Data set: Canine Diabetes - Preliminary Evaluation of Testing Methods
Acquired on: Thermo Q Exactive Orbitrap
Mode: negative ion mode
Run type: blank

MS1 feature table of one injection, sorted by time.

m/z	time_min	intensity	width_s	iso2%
116.894	14.28	1.0e5	9	-
141.067	14.28	2.5e4	9	-
185.083	14.28	2.4e4	3	-
326.187	14.29	3.6e4	18	-
171.911	14.29	2.6e4	4	-
116.796	14.29	2.3e4	2	-
293.179	14.30	1.0e5	10	-
112.052	14.30	4.0e4	2	-
132.020	14.30	3.8e4	2	-
146.055	14.30	3.8e4	3	-
108.057	14.30	3.6e4	3	-
174.067	14.30	3.0e4	2	-
141.021	14.30	2.4e4	3	-
164.083	14.30	2.2e4	5	-
173.057	14.30	2.1e4	3	-
899.580	14.30	2.1e4	9	-
156.031	14.30	2.1e4	2	-
211.074	14.30	2.2e4	2	-
182.047	14.30	2.2e4	2	-
118.005	14.30	2.1e4	2	-
252.100	14.30	2.1e4	1	-
538.127	14.31	5.9e4	78	-
269.212	14.31	2.1e4	2	-
896.560	14.32	2.9e4	5	-
168.041	14.32	2.5e4	2	-
117.061	14.32	2.4e4	4	-
294.182	14.32	2.2e4	3	-
72.993	14.33	3.7e4	3	-
178.062	14.33	3.1e4	4	-
193.073	14.33	3.0e4	1	-
156.041	14.33	2.1e4	3	-
850.561	14.34	3.0e4	16	-
128.035	14.34	2.8e4	5	-
116.962	14.35	1.2e5	35	-
288.837	14.35	2.3e4	2	-
135.068	14.35	4.5e4	11	-
183.934	14.35	3.5e4	4	-
146.072	14.35	3.5e4	5	-
141.067	14.35	3.4e4	3	-
156.057	14.35	3.4e4	1	-
